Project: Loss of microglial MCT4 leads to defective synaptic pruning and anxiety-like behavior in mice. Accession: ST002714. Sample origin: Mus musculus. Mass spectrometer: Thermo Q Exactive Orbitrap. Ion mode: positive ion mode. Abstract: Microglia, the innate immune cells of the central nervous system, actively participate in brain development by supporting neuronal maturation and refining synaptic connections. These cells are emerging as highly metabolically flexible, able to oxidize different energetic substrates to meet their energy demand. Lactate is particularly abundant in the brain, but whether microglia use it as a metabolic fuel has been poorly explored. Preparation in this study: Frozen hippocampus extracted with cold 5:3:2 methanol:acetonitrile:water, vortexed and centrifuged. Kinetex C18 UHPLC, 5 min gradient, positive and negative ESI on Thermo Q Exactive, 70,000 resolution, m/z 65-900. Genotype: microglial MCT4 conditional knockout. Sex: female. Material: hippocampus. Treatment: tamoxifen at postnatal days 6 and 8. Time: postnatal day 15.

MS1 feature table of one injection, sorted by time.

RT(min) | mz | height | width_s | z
0.77 | 386.047 | 1.8e5 | 5 | -
0.77 | 243.017 | 1.6e5 | 5 | -
0.77 | 222.012 | 1.2e5 | 6 | -
0.77 | 500.951 | 1.2e5 | 9 | -
0.77 | 393.018 | 9.6e4 | 7 | -
0.77 | 137.000 | 7.3e4 | 5 | -
0.77 | 178.991 | 5.9e4 | 3 | -
0.78 | 142.992 | 5.9e4 | 3 | -
0.78 | 153.091 | 5.5e4 | 4 | -
0.79 | 444.000 | 2.8e5 | 11 | -
0.79 | 288.942 | 2.0e5 | 14 | -
0.79 | 182.029 | 1.9e5 | 5 | -
0.79 | 428.028 | 1.5e5 | 5 | -
0.79 | 372.040 | 1.3e5 | 8 | -
0.79 | 697.102 | 9.2e4 | 4 | -
0.79 | 91.505 | 4.4e4 | 3 | -
0.79 | 229.975 | 4.2e5 | 9 | -
0.79 | 214.518 | 1.9e5 | 12 | -
0.80 | 214.003 | 2.0e5 | 12 | -
0.80 | 448.979 | 1.1e5 | 9 | -
0.80 | 115.964 | 8.7e4 | 2 | -
0.80 | 224.949 | 6.0e4 | 2 | -
0.80 | 329.969 | 6.8e4 | 4 | -
0.80 | 154.942 | 5.0e4 | 2 | -
0.81 | 223.523 | 1.6e5 | 6 | -
0.81 | 172.977 | 6.3e5 | 13 | -
0.81 | 222.504 | 4.3e5 | 11 | 2
0.81 | 235.031 | 3.0e5 | 6 | -
0.81 | 230.009 | 1.4e5 | 9 | -
0.81 | 168.013 | 1.1e5 | 11 | -
0.81 | 116.510 | 7.5e4 | 6 | -
0.81 | 117.066 | 7.0e4 | 4 | -
0.81 | 271.916 | 5.0e4 | 2 | -
0.82 | 205.127 | 2.8e5 | 2 | -
0.82 | 194.036 | 2.6e5 | 3 | -
0.82 | 90.008 | 1.9e5 | 2 | -
0.82 | 173.523 | 1.9e5 | 3 | -
0.82 | 182.528 | 1.6e5 | 2 | -
0.82 | 656.138 | 1.1e5 | 3 | -
0.82 | 346.038 | 8.3e4 | 2 | -
